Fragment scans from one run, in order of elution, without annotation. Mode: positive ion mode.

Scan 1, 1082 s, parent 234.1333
-----
(218.1031,5)
(217.0630,94)
(216.0690,3)
(205.9900,5)
(199.1390,10)
(192.0491,4)
(178.0840,6)
(173.0771,100)
(160.1030,3)
(154.9151,72)
(136.1620,3)
(127.0490,5)
(120.9621,4)
(117.0100,3)
(111.1270,48)
(109.0841,4)
(107.1411,5)
(101.0520,15)
(99.0901,9)
(94.9710,4)
(88.9880,11)
(87.0360,3)
(83.0510,18)
(70.9460,10)
(57.8881,4)
(57.0670,6)
(55.0421,20)
(44.9430,24)
-----

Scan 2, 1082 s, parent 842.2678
-----
(824.2960,14)
(782.2581,5)
(768.2600,36)
(756.2510,5)
(754.2581,22)
(742.2120,2)
(740.2630,100)
(726.1810,15)
(712.2490,8)
(711.1850,4)
(698.0291,2)
(682.4051,2)
(681.9750,2)
(668.1710,7)
(654.2911,2)
(653.9710,3)
(640.0391,4)
(626.1340,4)
(613.0620,2)
(612.1530,6)
(597.9100,5)
(570.0060,6)
(557.1810,3)
(556.7960,3)
(321.2420,4)
(151.0290,2)
(137.0790,2)
(125.0050,12)
-----

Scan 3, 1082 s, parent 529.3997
-----
(512.9630,2)
(512.4581,29)
(495.3260,1)
(474.2231,1)
(471.3040,2)
(453.3481,2)
(418.2020,2)
(369.2570,3)
(347.2291,3)
(346.2290,2)
(327.3150,2)
(258.0350,1)
(185.1190,31)
(184.0531,100)
(125.0100,2)
(123.0271,2)
(105.0841,20)
(104.0810,81)
(102.1050,1)
(97.1050,1)
(86.0360,6)
(59.9111,2)
-----

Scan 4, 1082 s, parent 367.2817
-----
(349.2191,13)
(339.2410,13)
(311.2291,28)
(309.0881,4)
(307.1780,5)
(293.1510,4)
(284.3200,58)
(283.2680,19)
(279.1781,4)
(265.2830,3)
(255.1330,11)
(244.0830,4)
(197.0161,100)
(149.1310,4)
(129.1240,15)
(128.1640,39)
(123.1220,6)
(111.1060,4)
(110.0851,6)
(109.0881,8)
(97.1031,11)
(85.0001,5)
(83.0901,12)
(81.0140,8)
(71.0320,6)
(68.9581,8)
(58.9761,9)
(56.9510,15)
-----

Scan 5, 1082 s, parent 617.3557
-----
(600.3640,44)
(454.3130,3)
(453.3270,1)
(347.8521,1)
(314.3661,100)
(313.9110,1)
(296.3200,1)
(85.0900,1)
(70.8960,1)
-----

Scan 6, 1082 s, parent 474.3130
-----
(439.4120,18)
(418.2630,65)
(417.1371,4)
(397.2230,2)
(362.1771,100)
(361.7590,3)
(361.2120,2)
(339.2570,2)
(327.3600,20)
(325.3791,15)
(313.3040,5)
(306.1030,12)
(305.1550,2)
(245.2490,2)
(201.1631,2)
(187.0320,6)
(158.9301,2)
(123.0650,2)
(119.0741,3)
(113.0901,2)
(102.1341,3)
(100.9480,2)
(97.1091,2)
(95.0860,4)
(85.0470,3)
(81.0720,3)
(68.9481,2)
(57.0140,2)
-----

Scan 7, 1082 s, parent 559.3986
-----
(541.3301,14)
(523.3750,4)
(495.5471,3)
(485.3210,16)
(447.1690,6)
(429.2680,12)
(263.1650,5)
(245.2560,8)
(179.1500,4)
(175.0870,4)
(167.0271,15)
(165.0541,4)
(161.1060,8)
(148.9951,100)
(147.1610,5)
(137.0511,3)
(133.0760,6)
(123.0920,6)
(121.0841,6)
(118.9940,3)
(111.0420,7)
(97.1360,12)
(95.0790,9)
(85.0210,4)
(83.0660,14)
(80.9550,4)
(71.0290,10)
(69.0820,12)
-----

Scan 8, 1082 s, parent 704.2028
-----
(226.1680,12)
(208.1241,6)
(201.1750,2)
(186.0050,2)
(185.0880,4)
(184.0871,100)
(182.1570,3)
(165.0501,2)
(124.9540,1)
(123.0661,2)
(112.1450,1)
(109.0850,8)
(104.1121,1)
(100.1061,1)
(95.0640,7)
(86.0741,2)
(83.0361,5)
(81.0670,2)
(67.0070,1)
-----

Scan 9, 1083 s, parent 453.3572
-----
(435.4030,8)
(418.3391,3)
(397.2941,5)
(369.1780,3)
(367.3541,100)
(341.1780,5)
(311.3690,11)
(271.2240,3)
(257.2000,4)
(239.2101,4)
(195.1220,8)
(167.0981,3)
(159.0741,4)
(151.1290,4)
(149.1330,3)
(141.0660,5)
(139.0791,5)
(123.0480,4)
(111.1210,4)
(109.0540,8)
(97.1150,3)
(95.1091,40)
(85.0711,5)
(80.9880,4)
(71.0580,6)
(69.0330,3)
(66.9730,3)
(56.9501,32)
-----

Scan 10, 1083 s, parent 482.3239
-----
(482.3240,100)
(465.6510,3)
(465.2061,3)
(464.3750,10)
(447.3610,2)
(446.4380,3)
(422.3320,21)
(421.2500,3)
(366.3771,3)
(341.7020,3)
(341.3510,35)
(341.0031,3)
(283.2650,12)
(184.0361,16)
(177.0941,3)
(133.0580,10)
(125.0900,3)
(123.1441,13)
(99.0441,3)
(95.0330,3)
(89.0260,13)
(86.1020,3)
(85.0600,4)
(83.0880,2)
(81.0240,4)
(74.0540,3)
(62.0610,2)
(56.9451,4)
-----

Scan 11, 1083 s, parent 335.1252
-----
(318.3750,100)
(317.2711,50)
(285.2971,18)
(275.1831,24)
(202.0751,19)
(161.0860,26)
(149.0341,73)
(147.0811,19)
(137.0780,27)
(136.1221,24)
(135.0940,38)
(133.0640,18)
(123.0540,63)
(121.0580,30)
(109.1180,67)
(107.1350,25)
(102.0220,32)
(97.0091,45)
(96.0240,23)
(95.0721,93)
(85.0940,55)
(83.0740,46)
(82.1040,23)
(81.0331,86)
(71.0160,29)
(69.0910,38)
(67.0210,39)
(56.9690,36)
-----

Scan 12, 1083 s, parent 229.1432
-----
(211.2470,3)
(201.1540,3)
(173.0610,6)
(159.0531,4)
(151.0050,8)
(146.9370,3)
(145.1201,7)
(142.1160,4)
(141.0001,3)
(131.0770,4)
(123.1020,4)
(115.0920,6)
(114.0940,15)
(111.0350,3)
(108.0980,20)
(107.0250,3)
(105.0750,5)
(100.0841,100)
(99.1050,4)
(88.0600,8)
(85.0900,3)
(83.1031,9)
(81.0960,4)
(70.9380,3)
(68.9871,22)
(66.9590,5)
(56.9831,6)
(54.9550,14)
-----

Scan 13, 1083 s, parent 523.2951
-----
(505.7491,4)
(505.3061,22)
(487.4881,3)
(481.2531,2)
(467.2111,3)
(463.3000,55)
(403.2380,4)
(381.3080,6)
(365.2830,7)
(359.8641,2)
(340.3560,3)
(339.2501,2)
(286.9670,2)
(267.0780,2)
(265.2521,2)
(211.0430,2)
(185.0370,23)
(184.0441,100)
(147.0900,2)
(124.9860,2)
(117.0681,3)
(111.0981,2)
(105.1200,19)
(104.0800,74)
(87.0750,2)
(86.0810,7)
(83.0230,2)
(81.0710,2)
-----

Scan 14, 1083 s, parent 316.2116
-----
(263.1351,10)
(259.9440,22)
(257.2591,9)
(256.0861,8)
(227.1980,11)
(226.0380,7)
(216.1130,100)
(204.0780,14)
(203.0441,16)
(186.1070,8)
(185.0591,10)
(176.0680,24)
(160.0521,10)
(159.0830,27)
(149.8980,10)
(149.1680,15)
(139.1530,10)
(123.1210,28)
(122.1230,12)
(110.9850,10)
(102.1230,48)
(84.9900,18)
(81.0711,19)
(71.0860,20)
(68.9991,8)
(57.9880,8)
(56.9610,35)
(54.9190,10)
-----

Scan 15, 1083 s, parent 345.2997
-----
(327.9590,11)
(327.2130,100)
(289.1550,45)
(283.2141,57)
(271.0570,16)
(243.1801,17)
(200.9670,14)
(190.9990,11)
(177.0970,17)
(175.1650,15)
(160.9620,13)
(147.0120,12)
(139.1200,10)
(137.1151,14)
(135.1151,15)
(123.1010,55)
(121.1240,20)
(109.1350,46)
(99.1330,19)
(97.0970,34)
(95.0890,89)
(83.1090,44)
(81.0461,59)
(71.0400,55)
(69.0560,33)
(66.9690,25)
(56.9410,83)
(54.9390,15)
-----

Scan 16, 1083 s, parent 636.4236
-----
(618.6650,2)
(618.3510,5)
(601.5820,1)
(550.6640,2)
(496.9840,1)
(495.4840,86)
(490.3620,1)
(341.3581,3)
(334.2450,3)
(325.2391,1)
(293.1421,1)
(284.2410,2)
(251.0881,2)
(246.3060,1)
(197.9640,2)
(184.9461,3)
(184.0540,100)
(173.0111,1)
(155.0870,3)
(125.0030,2)
(111.1030,1)
(109.0450,11)
(104.1250,4)
(95.0710,3)
(86.0790,2)
(83.0710,3)
(71.0050,2)
(67.0860,2)
-----

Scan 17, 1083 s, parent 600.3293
-----
(315.3080,100)
(314.3540,42)
(201.0880,1)
(85.0910,1)
(61.9551,3)
-----

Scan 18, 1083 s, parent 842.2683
-----
(825.5830,4)
(825.2080,8)
(769.2581,32)
(768.3460,5)
(757.3740,7)
(757.0090,5)
(755.2170,11)
(743.2621,3)
(741.8500,3)
(741.1801,100)
(740.2550,19)
(727.1650,9)
(713.2170,4)
(712.1840,9)
(683.1560,3)
(669.1680,4)
(655.1541,4)
(653.9620,3)
(641.1541,3)
(627.0801,3)
(612.8950,4)
(612.0500,4)
(601.1420,3)
(599.3290,3)
(557.1340,3)
(183.9500,3)
(125.9970,3)
(125.0151,10)
-----

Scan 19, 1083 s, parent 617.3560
-----
(601.4470,51)
(600.9600,1)
(600.6050,1)
(600.2620,1)
(455.3730,3)
(453.3700,1)
(315.9210,3)
(315.3640,100)
(314.3860,43)
(313.1281,1)
(271.2850,2)
(215.1590,1)
(185.1200,1)
(184.0131,2)
(104.0891,1)
(96.9520,1)
(70.9901,2)
(61.9400,1)
-----

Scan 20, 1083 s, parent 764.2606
-----
(705.4720,8)
(534.0590,13)
(490.0320,100)
(441.1311,10)
(268.1050,10)
(250.1141,7)
(238.2040,44)
(212.2140,32)
(183.9930,12)
(182.0991,16)
(168.1040,36)
(154.0891,27)
(140.0940,42)
(137.0380,7)
(126.1380,48)
(112.0900,48)
(111.1120,7)
(100.0881,6)
(97.9961,12)
(95.0530,19)
(86.0061,6)
(84.0971,15)
(83.0651,46)
(81.0020,15)
(74.0110,30)
(71.0280,9)
(69.9771,5)
(68.9150,70)
-----

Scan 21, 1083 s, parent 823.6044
-----
(823.5991,58)
(805.3160,3)
(705.5930,3)
(649.5480,1)
(623.5521,29)
(623.2061,2)
(467.2710,1)
(422.4170,5)
(402.4871,4)
(402.1580,6)
(395.1541,1)
(367.1891,3)
(366.3480,5)
(340.3370,100)
(339.8430,2)
(324.2520,3)
(284.1740,15)
(283.2801,9)
(202.1080,8)
(185.1190,2)
(184.2020,4)
(183.8780,3)
(137.1560,1)
(123.0510,9)
(83.9840,4)
-----

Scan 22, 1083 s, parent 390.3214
-----
(372.1600,1)
(355.8531,1)
(355.2371,100)
(313.2560,19)
(257.2670,1)
(239.1971,12)
(221.1270,1)
(165.9950,1)
(165.1100,2)
(151.1740,1)
(137.0320,2)
(135.1520,1)
(123.1201,3)
(111.0760,2)
(109.1451,5)
(99.0600,1)
(97.0291,3)
(95.1001,6)
(85.0810,4)
(83.1040,5)
(81.0341,6)
(69.0090,2)
(67.0141,2)
(56.9961,13)
-----

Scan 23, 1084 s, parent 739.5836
-----
(739.5900,100)
(721.4321,2)
(665.6541,1)
(640.0240,2)
(639.5281,45)
(599.5450,4)
(556.3151,1)
(456.3711,6)
(438.5180,2)
(411.3811,1)
(395.2230,3)
(385.3150,1)
(356.6690,2)
(356.3051,20)
(317.2210,1)
(302.0410,2)
(283.3380,25)
(202.0500,6)
(184.1040,7)
(170.1400,3)
(162.0580,1)
(138.0801,2)
(133.0040,3)
(124.1630,7)
(119.0690,22)
(118.0781,2)
(102.0490,1)
(83.0590,1)
-----

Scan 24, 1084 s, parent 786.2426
-----
(739.2711,8)
(696.1990,20)
(682.2490,7)
(654.1270,6)
(640.0230,7)
(626.1490,8)
(612.0820,10)
(598.0021,6)
(569.8850,7)
(308.2760,100)
(290.2510,27)
(282.1670,6)
(264.2000,6)
(210.1840,9)
(206.1231,6)
(184.0270,72)
(182.1901,6)
(168.0840,9)
(165.0140,8)
(140.0540,13)
(137.1570,8)
(127.1330,12)
(124.0131,7)
(123.0751,6)
(109.1130,13)
(86.1200,6)
(83.0790,7)
(81.0240,16)
-----

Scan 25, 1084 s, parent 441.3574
-----
(386.3260,18)
(369.2071,9)
(336.3541,12)
(335.1601,10)
(285.1520,8)
(217.2390,6)
(203.0110,7)
(200.1690,16)
(199.0480,25)
(182.0520,50)
(181.0450,100)
(159.9890,6)
(159.0160,13)
(154.0910,6)
(153.0500,18)
(139.0360,6)
(136.0920,7)
(135.1010,11)
(123.1440,8)
(111.0821,7)
(109.0610,10)
(102.0600,15)
(99.1001,11)
(95.0251,8)
(93.0461,6)
(70.9871,11)
(66.9530,7)
(56.9681,6)
-----

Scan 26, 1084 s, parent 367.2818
-----
(350.1530,12)
(340.2431,7)
(333.3500,4)
(312.3820,8)
(312.0580,5)
(311.3090,100)
(285.1610,8)
(284.3250,13)
(256.1891,7)
(198.1570,28)
(196.9590,26)
(130.0820,4)
(129.0780,7)
(128.0930,9)
(123.0540,12)
(111.0120,5)
(109.0000,7)
(102.1080,53)
(101.1031,49)
(96.9871,4)
(95.0720,9)
(84.9600,6)
(83.9860,13)
(83.0080,4)
(71.0640,4)
(58.9321,10)
(56.9441,14)
(55.0350,6)
-----

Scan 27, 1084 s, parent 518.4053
-----
(483.2720,2)
(459.2630,18)
(441.3791,4)
(381.3040,93)
(313.2820,2)
(265.2331,6)
(247.2640,2)
(227.0590,1)
(184.0450,1)
(159.0040,100)
(147.0380,1)
(135.1490,1)
(117.0960,2)
(104.1210,11)
(97.0421,1)
(95.1050,1)
(86.0441,1)
(83.0540,1)
(81.0820,1)
(56.9240,3)
-----

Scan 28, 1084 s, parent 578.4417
-----
(560.4800,5)
(522.1580,2)
(518.4390,3)
(515.2680,2)
(448.2901,3)
(395.1851,2)
(390.2650,4)
(364.3260,100)
(313.2400,2)
(307.3760,3)
(303.2040,2)
(284.1951,2)
(264.0351,2)
(200.9740,2)
(183.9280,10)
(183.1520,20)
(156.8801,2)
(137.0800,2)
(127.0730,2)
(123.1330,17)
(121.0520,6)
(115.0900,2)
(104.1170,3)
(95.0931,3)
(84.9940,2)
(84.0450,2)
(81.0210,2)
(70.9720,2)
-----

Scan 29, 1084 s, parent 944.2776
-----
(926.0870,30)
(898.2770,72)
(885.9410,23)
(884.4870,100)
(840.2000,38)
(826.2460,52)
(825.7090,29)
(812.1110,39)
(768.0230,19)
(740.5960,16)
(735.2900,15)
(700.1970,20)
(682.3910,17)
(677.6690,17)
(669.8940,28)
(663.7781,15)
(600.2300,20)
(584.3511,32)
(411.8940,15)
(377.4640,16)
(347.8650,17)
(339.9580,25)
(323.2130,20)
(276.9550,23)
(205.0911,18)
(178.8510,18)
(162.1940,24)
(80.9360,38)
-----

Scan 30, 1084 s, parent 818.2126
-----
(800.7760,11)
(765.2460,12)
(756.1860,9)
(729.4030,10)
(508.4800,10)
(322.3881,9)
(296.1701,43)
(266.1230,10)
(265.2440,10)
(241.2590,9)
(240.1270,100)
(210.0540,10)
(196.2490,17)
(184.0450,30)
(179.0341,12)
(152.1261,11)
(137.1360,11)
(132.9481,8)
(124.9131,10)
(123.1641,31)
(113.0841,10)
(109.0500,25)
(100.9820,9)
(97.1290,27)
(95.1270,43)
(83.0820,21)
(81.0700,31)
(71.0150,9)
-----

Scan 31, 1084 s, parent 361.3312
-----
(343.2061,32)
(325.1801,13)
(304.9691,30)
(301.0580,30)
(263.1490,22)
(241.1541,12)
(203.1101,16)
(185.0351,21)
(164.9470,28)
(164.0260,19)
(163.1461,21)
(161.0560,15)
(149.1891,22)
(129.0170,32)
(123.0900,36)
(121.1460,28)
(111.0750,13)
(109.0440,45)
(97.0920,29)
(95.0120,27)
(85.0790,42)
(83.0061,36)
(81.0970,25)
(70.9660,58)
(69.1010,18)
(58.9050,19)
(57.0390,100)
(54.9620,12)
-----

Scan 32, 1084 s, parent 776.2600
-----
(578.9650,3)
(542.9300,4)
(510.9800,6)
(468.8680,3)
(426.7950,3)
(298.1980,64)
(280.2560,23)
(262.1981,24)
(254.2171,36)
(252.1951,100)
(236.2511,4)
(210.1710,3)
(196.1631,7)
(182.1491,8)
(180.1790,4)
(168.1461,10)
(154.1060,12)
(140.1270,11)
(135.1070,4)
(123.0770,4)
(121.1641,4)
(112.1270,9)
(98.0701,9)
(97.1281,5)
(95.0701,14)
(84.1141,3)
(83.0730,4)
(81.0961,8)
-----

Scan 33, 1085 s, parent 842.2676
-----
(826.2690,22)
(770.5350,7)
(770.1600,21)
(758.0801,7)
(756.2501,11)
(754.6960,4)
(742.2020,26)
(728.2010,23)
(724.4460,4)
(714.6951,11)
(714.0630,100)
(684.8671,5)
(684.2030,5)
(656.9020,4)
(656.0980,46)
(642.3670,5)
(600.1061,18)
(599.7291,4)
(599.0090,5)
(570.0330,15)
(556.9421,6)
(293.1241,8)
(264.3021,4)
(234.9211,5)
(223.1360,8)
(184.0280,5)
(124.9701,6)
(81.0230,5)
-----

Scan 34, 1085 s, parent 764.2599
-----
(706.9570,9)
(706.3090,7)
(694.4480,10)
(662.6420,7)
(582.4100,8)
(534.8831,8)
(490.9030,7)
(490.0391,27)
(465.0291,15)
(464.4741,100)
(458.9450,7)
(444.7761,9)
(413.1760,8)
(409.1920,8)
(407.0470,7)
(394.8751,8)
(381.3820,10)
(365.2430,33)
(258.1871,10)
(228.2620,7)
(168.1140,7)
(155.0611,12)
(137.0000,18)
(102.0290,37)
(98.0550,16)
(95.1210,9)
(82.9270,7)
(81.0500,16)
-----

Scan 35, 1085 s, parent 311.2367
-----
(311.2321,100)
(293.3330,5)
(292.9130,4)
(275.1900,3)
(255.1520,8)
(239.0200,76)
(227.1060,7)
(224.9671,34)
(221.0990,64)
(199.1020,4)
(181.1470,13)
(153.1160,5)
(149.0090,4)
(139.0790,5)
(135.0800,8)
(123.1180,6)
(111.0670,5)
(109.0340,7)
(97.1240,8)
(90.9741,12)
(85.0690,5)
(83.0470,10)
(81.0710,6)
(73.0981,19)
(71.0430,9)
(68.9441,12)
(56.9750,14)
(54.9720,6)
-----

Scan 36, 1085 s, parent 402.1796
-----
(385.3150,16)
(347.1630,34)
(314.1390,16)
(300.0600,43)
(298.9211,10)
(296.0960,77)
(295.0480,22)
(291.1040,10)
(240.0190,60)
(239.1400,53)
(227.9560,10)
(227.0830,11)
(226.0780,100)
(225.0240,91)
(222.0780,49)
(221.0430,27)
(185.0000,21)
(171.0741,20)
(168.0030,12)
(166.9550,22)
(164.9771,12)
(149.0621,32)
(129.0031,15)
(121.1280,13)
(100.0441,37)
(99.0810,98)
(91.0600,17)
(81.0240,10)
-----

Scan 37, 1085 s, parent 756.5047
-----
(605.4620,4)
(587.4670,5)
(573.2930,4)
(571.5891,4)
(545.4860,6)
(411.3781,32)
(310.3801,6)
(282.2510,4)
(278.0831,4)
(265.1840,59)
(252.3130,4)
(247.1660,15)
(185.0350,4)
(184.1050,35)
(149.1730,4)
(135.1431,7)
(133.0540,7)
(129.0590,6)
(123.0340,4)
(121.0420,6)
(119.1311,100)
(109.0630,6)
(97.0601,5)
(95.0771,10)
(83.0640,7)
(80.9130,5)
(68.9310,4)
(67.0620,3)
-----

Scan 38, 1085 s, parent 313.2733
-----
(296.2780,4)
(230.1440,2)
(227.8940,2)
(225.9400,5)
(225.0571,46)
(216.1431,2)
(174.1760,2)
(153.1030,2)
(149.9910,28)
(149.0161,42)
(118.0460,2)
(109.1100,2)
(104.1140,4)
(100.0380,2)
(99.0050,4)
(97.1150,6)
(92.0210,57)
(91.0581,100)
(85.0510,9)
(83.0661,6)
(81.0411,22)
(74.0000,7)
(71.0791,15)
(69.0240,7)
(61.8881,21)
(57.9810,3)
(56.9591,29)
(54.9151,37)
-----

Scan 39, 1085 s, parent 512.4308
-----
(494.3191,9)
(477.4261,15)
(476.5280,11)
(459.4991,17)
(422.2821,5)
(400.4331,4)
(368.4120,89)
(357.2420,4)
(340.3290,100)
(328.4050,12)
(327.0091,12)
(312.2620,7)
(311.2631,14)
(284.9610,9)
(283.1880,18)
(202.2050,4)
(184.0380,14)
(133.0440,20)
(123.1520,25)
(105.0350,6)
(104.1200,31)
(95.1230,6)
(89.0400,17)
(81.0590,7)
(72.9560,7)
(71.0510,8)
(66.9120,4)
(57.0660,7)
-----

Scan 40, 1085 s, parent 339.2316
-----
(321.3850,4)
(283.1581,100)
(265.3320,7)
(247.1850,5)
(227.0390,6)
(177.1310,4)
(175.0551,6)
(151.0031,4)
(149.0740,5)
(135.0480,10)
(133.1171,56)
(123.0860,6)
(121.0940,14)
(113.0370,4)
(111.0760,10)
(107.1430,4)
(100.9740,4)
(99.0620,4)
(97.0991,24)
(95.0981,26)
(93.0370,5)
(85.0710,11)
(81.0540,19)
(71.0670,16)
(68.9751,26)
(66.9761,8)
(57.0351,29)
(54.9300,13)
-----

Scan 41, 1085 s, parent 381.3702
-----
(363.3450,13)
(346.3770,31)
(325.2090,30)
(272.2810,27)
(269.2140,11)
(265.2670,64)
(254.2280,14)
(247.2760,27)
(191.1171,11)
(165.1011,15)
(163.1450,15)
(151.1360,21)
(149.0970,28)
(137.1010,15)
(135.0790,65)
(125.0600,11)
(121.0711,67)
(111.0711,32)
(109.1070,89)
(107.0660,25)
(93.0181,19)
(85.0620,22)
(83.0561,100)
(80.9781,88)
(69.0151,81)
(66.9760,49)
(56.9821,49)
(54.9680,36)
-----

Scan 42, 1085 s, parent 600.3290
-----
(584.5660,38)
(571.9320,20)
(567.3510,18)
(542.5580,22)
(515.4650,10)
(456.3281,10)
(455.3590,34)
(441.3661,15)
(439.3990,50)
(415.2430,14)
(412.1650,10)
(368.2730,10)
(360.1780,10)
(329.1020,28)
(316.3910,100)
(315.3350,84)
(298.2380,11)
(297.0150,14)
(239.2210,9)
(212.8991,22)
(201.1790,25)
(187.0060,13)
(184.9450,40)
(183.9710,13)
(119.1351,16)
(104.0370,16)
(102.1301,45)
(95.0430,12)
-----

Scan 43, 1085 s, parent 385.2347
-----
(367.2690,6)
(329.0960,6)
(299.0811,20)
(295.0920,15)
(285.2800,3)
(283.0350,3)
(281.0851,3)
(247.2310,2)
(243.9570,2)
(239.1030,48)
(238.2440,3)
(227.0020,16)
(225.0231,100)
(221.1010,36)
(202.1650,2)
(166.9960,16)
(159.9560,2)
(148.9980,22)
(129.0840,2)
(123.1250,3)
(119.1200,2)
(99.0530,17)
(91.1121,13)
(83.0550,4)
(81.1050,4)
(72.9901,14)
(69.0031,5)
(57.0110,4)
-----

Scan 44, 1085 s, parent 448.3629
-----
(448.3611,66)
(446.3030,3)
(413.3860,3)
(368.3150,15)
(361.9840,15)
(361.1480,5)
(360.1060,6)
(359.7520,4)
(348.3791,20)
(311.3460,5)
(307.1660,3)
(245.9901,4)
(228.1190,3)
(199.2041,100)
(171.1220,82)
(150.9901,6)
(149.9220,6)
(149.0311,12)
(119.0651,3)
(97.0691,3)
(92.0541,4)
(91.0190,5)
(85.0640,11)
(81.0740,3)
(73.0390,6)
(71.0540,7)
(68.9290,3)
(56.9100,8)
-----

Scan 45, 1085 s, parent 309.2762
-----
(309.2760,100)
(291.2451,9)
(267.0791,2)
(253.2690,4)
(249.1520,2)
(225.1271,3)
(213.0350,4)
(209.0590,2)
(207.1450,3)
(199.0720,3)
(137.0950,2)
(135.0830,2)
(127.0441,2)
(123.0820,15)
(121.0471,3)
(117.0610,3)
(109.1080,7)
(107.0880,3)
(99.0751,4)
(97.1300,4)
(95.0360,11)
(85.0570,4)
(83.0301,5)
(71.0691,5)
(68.9940,3)
(58.9520,46)
(56.9811,14)
(54.9170,2)
-----

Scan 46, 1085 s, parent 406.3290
-----
(389.1820,6)
(388.3080,6)
(371.2350,5)
(360.3181,100)
(350.1570,25)
(300.9861,11)
(299.2101,5)
(283.2491,18)
(266.1820,5)
(248.1461,6)
(241.1440,5)
(224.9551,8)
(223.2461,7)
(179.0870,7)
(163.1271,5)
(150.9670,6)
(149.9160,6)
(148.9281,6)
(142.0590,7)
(135.0661,9)
(123.0360,7)
(121.9331,4)
(95.0630,5)
(89.0551,7)
(86.9941,5)
(83.0621,5)
(71.0560,8)
(56.9560,5)
-----

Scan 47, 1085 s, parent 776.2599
-----
(299.2560,76)
(298.2950,44)
(281.2480,25)
(280.2640,15)
(263.2280,22)
(262.1360,12)
(255.1770,35)
(254.2290,27)
(253.2211,100)
(252.2160,76)
(235.1820,5)
(197.1501,5)
(196.1200,7)
(183.1730,6)
(169.1760,6)
(168.1691,9)
(155.0610,8)
(154.1070,12)
(141.0280,8)
(140.1360,14)
(126.1011,13)
(123.0780,5)
(112.0900,10)
(98.0460,15)
(97.0331,6)
(96.1200,5)
(95.0771,15)
(81.0950,10)
-----

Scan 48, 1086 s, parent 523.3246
-----
(505.4110,20)
(487.3690,3)
(469.4570,3)
(467.3120,2)
(463.7780,1)
(463.2300,51)
(462.8400,2)
(462.3050,1)
(435.2951,1)
(403.3940,9)
(381.2971,4)
(365.3200,10)
(340.2831,2)
(339.2610,1)
(281.0740,2)
(185.0010,24)
(184.0560,100)
(181.1171,2)
(165.0340,2)
(158.9250,1)
(125.1090,1)
(123.1160,2)
(121.0460,2)
(117.0581,4)
(105.0871,18)
(87.1090,2)
(86.0641,5)
(59.9970,1)
-----

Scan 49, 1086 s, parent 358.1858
-----
(341.3080,14)
(323.2380,4)
(301.2600,4)
(270.1740,12)
(269.1421,5)
(238.1541,7)
(225.0550,4)
(211.1830,5)
(202.1120,7)
(191.0970,5)
(189.1540,4)
(179.1211,4)
(121.0480,8)
(109.1260,5)
(102.0931,4)
(99.9940,42)
(99.0100,100)
(97.1350,4)
(91.0051,5)
(85.0421,6)
(82.9830,4)
(81.1150,9)
(72.9530,13)
(71.0310,8)
(68.9820,7)
(56.9340,9)
(55.8990,4)
(54.9450,6)
-----

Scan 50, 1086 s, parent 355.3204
-----
(337.3541,5)
(299.2440,10)
(295.2531,17)
(285.0490,48)
(277.3110,15)
(269.0020,7)
(249.1531,5)
(239.1840,23)
(221.2270,8)
(199.1700,6)
(165.1830,6)
(151.0480,8)
(137.1201,13)
(125.0900,6)
(123.1080,36)
(111.1450,15)
(109.0881,62)
(97.0971,44)
(95.0630,73)
(91.0810,28)
(85.0810,45)
(81.0291,45)
(73.0141,33)
(71.0390,61)
(69.0371,28)
(66.9941,20)
(56.9851,100)
(54.9720,9)
-----

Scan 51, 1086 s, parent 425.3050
-----
(407.1530,13)
(389.2951,18)
(369.1830,100)
(325.2701,34)
(313.1750,26)
(299.2721,17)
(271.1610,20)
(203.1390,37)
(202.1470,12)
(195.1630,13)
(153.0740,45)
(147.0900,20)
(139.1050,23)
(137.0650,14)
(132.9931,15)
(123.1000,16)
(113.0000,17)
(109.0740,14)
(99.1290,16)
(97.0280,18)
(95.0451,34)
(85.0880,31)
(83.1141,17)
(81.0260,25)
(71.0181,36)
(69.0230,32)
(66.9590,32)
(56.9780,50)
-----

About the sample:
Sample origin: Homo sapiens
Mass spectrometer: Orbitrap Eclipse
Sample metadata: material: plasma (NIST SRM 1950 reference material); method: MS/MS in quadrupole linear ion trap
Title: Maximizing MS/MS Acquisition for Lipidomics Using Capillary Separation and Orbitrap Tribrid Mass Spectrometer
